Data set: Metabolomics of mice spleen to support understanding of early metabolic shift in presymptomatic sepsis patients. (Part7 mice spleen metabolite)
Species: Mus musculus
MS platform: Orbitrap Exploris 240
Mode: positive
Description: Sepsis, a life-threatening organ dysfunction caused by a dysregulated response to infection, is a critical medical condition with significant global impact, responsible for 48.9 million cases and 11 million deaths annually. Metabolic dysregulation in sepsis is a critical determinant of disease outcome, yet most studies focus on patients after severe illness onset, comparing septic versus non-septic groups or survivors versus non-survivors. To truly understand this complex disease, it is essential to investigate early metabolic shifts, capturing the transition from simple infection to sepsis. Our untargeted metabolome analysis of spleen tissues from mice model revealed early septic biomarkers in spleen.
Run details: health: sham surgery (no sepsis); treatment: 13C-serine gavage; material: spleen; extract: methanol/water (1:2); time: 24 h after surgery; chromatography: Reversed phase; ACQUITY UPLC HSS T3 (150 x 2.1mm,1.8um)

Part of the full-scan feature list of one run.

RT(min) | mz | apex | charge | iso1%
6.24 | 555.387 | 8.9e5 | - | -
6.24 | 572.562 | 7.7e5 | 2 | 71
6.24 | 725.913 | 6.6e5 | - | -
6.24 | 725.663 | 6.6e5 | - | -
6.24 | 721.908 | 5.3e5 | 2 | 113
6.24 | 577.928 | 4.1e5 | - | -
6.24 | 507.724 | 4.0e5 | - | -
6.24 | 792.405 | 3.8e5 | 1 | 46
6.24 | 580.531 | 3.7e5 | - | -
6.24 | 642.881 | 3.1e5 | 2 | 88
6.25 | 614.797 | 2.5e6 | 2 | 67
6.25 | 410.200 | 2.2e6 | 3 | 63
6.25 | 500.356 | 1.9e6 | 1 | 26
6.25 | 275.160 | 1.7e6 | 1 | 13
6.25 | 314.208 | 1.4e6 | - | -
6.25 | 263.142 | 1.2e6 | - | -
6.25 | 607.078 | 1.0e6 | - | -
6.25 | 553.823 | 8.9e5 | - | -
6.25 | 553.572 | 8.3e5 | 2 | 74
6.25 | 606.827 | 8.3e5 | 2 | 65
6.25 | 722.159 | 7.7e5 | 2 | 57
6.25 | 250.681 | 6.5e5 | - | -
6.25 | 580.732 | 6.1e5 | - | -
6.25 | 472.325 | 5.1e5 | 1 | 19
6.25 | 354.200 | 5.0e5 | - | -
6.25 | 725.413 | 4.6e5 | 1 | 31
6.25 | 578.129 | 4.4e5 | - | -
6.25 | 580.932 | 4.2e5 | - | -
6.25 | 577.728 | 4.1e5 | - | -
6.25 | 485.771 | 3.6e5 | - | -
6.25 | 371.229 | 3.6e5 | - | -
6.25 | 365.180 | 3.3e5 | - | -
6.25 | 427.242 | 3.3e5 | - | -
6.25 | 607.580 | 3.0e5 | - | -
6.26 | 261.127 | 2.5e6 | - | -
6.26 | 391.198 | 9.9e5 | 1 | 21
6.26 | 384.771 | 9.7e5 | - | -
6.26 | 343.198 | 9.5e5 | - | -
6.26 | 332.218 | 8.9e5 | - | -
6.26 | 239.137 | 8.2e5 | - | -
6.26 | 541.804 | 7.5e5 | 2 | 68
6.26 | 700.070 | 6.5e5 | 3 | 123
6.26 | 494.798 | 6.4e5 | 2 | 76
6.26 | 604.831 | 6.4e5 | 2 | 87
6.26 | 336.203 | 5.1e5 | - | -
6.26 | 416.756 | 5.0e5 | 2 | 50
6.26 | 317.111 | 4.9e5 | - | -
6.26 | 484.759 | 4.0e5 | - | -
6.26 | 396.178 | 2.9e5 | - | -
6.27 | 509.265 | 1.4e6 | 2 | 62
6.27 | 804.441 | 7.3e5 | 2 | 77
6.27 | 558.812 | 7.2e5 | 2 | 56
6.27 | 460.313 | 6.9e5 | - | -
6.27 | 391.779 | 6.6e5 | 2 | 31
6.27 | 527.282 | 6.2e5 | 1 | 27
6.27 | 566.076 | 6.1e5 | - | -
6.27 | 209.138 | 5.8e5 | - | -
6.27 | 297.144 | 5.3e5 | - | -
6.27 | 133.076 | 5.2e5 | - | -
6.27 | 565.825 | 4.4e5 | - | -
6.27 | 470.782 | 4.0e5 | - | -
6.27 | 754.434 | 4.0e5 | - | -
6.27 | 632.080 | 3.5e5 | - | -
6.27 | 761.438 | 3.4e5 | 3 | 155
6.27 | 705.077 | 2.8e5 | - | -
6.27 | 401.239 | 2.8e5 | - | -
6.28 | 246.170 | 2.2e6 | 1 | 13
6.28 | 397.245 | 1.1e6 | 1 | 26
6.28 | 423.260 | 8.9e5 | 1 | 20
6.28 | 303.095 | 8.2e5 | - | -
6.28 | 515.355 | 7.6e5 | 1 | 27
6.28 | 555.314 | 6.2e5 | 1 | 30
6.28 | 757.754 | 5.5e5 | - | -
6.28 | 643.300 | 5.2e5 | - | -
6.28 | 498.293 | 3.8e5 | - | -
6.29 | 750.373 | 1.8e6 | 2 | 86
6.29 | 561.320 | 8.1e5 | 2 | 61
6.29 | 463.775 | 7.1e5 | - | -
6.29 | 346.234 | 4.9e5 | - | -
6.29 | 499.324 | 4.8e5 | - | -
6.29 | 315.132 | 4.8e5 | - | -
6.30 | 403.713 | 2.0e6 | 2 | 48
6.30 | 441.788 | 1.3e6 | 2 | 48
6.30 | 527.355 | 9.5e5 | - | -
6.30 | 430.302 | 8.9e5 | - | -
6.30 | 358.207 | 8.6e5 | - | -
6.30 | 357.718 | 5.5e5 | - | -
6.30 | 624.364 | 5.1e5 | 2 | 63
6.30 | 227.175 | 3.8e5 | - | -
6.30 | 294.861 | 3.1e5 | - | -
6.30 | 743.456 | 2.8e5 | 3 | 135
6.31 | 330.142 | 1.7e6 | 1 | 16
6.31 | 532.371 | 1.7e6 | - | -
6.31 | 324.190 | 1.6e6 | 1 | 13
6.31 | 132.102 | 1.0e6 | - | -
6.31 | 552.337 | 1.0e6 | - | -
6.31 | 185.165 | 9.3e5 | - | -
6.31 | 456.318 | 8.8e5 | - | -
6.31 | 331.095 | 8.3e5 | - | -
6.31 | 232.168 | 8.3e5 | - | -
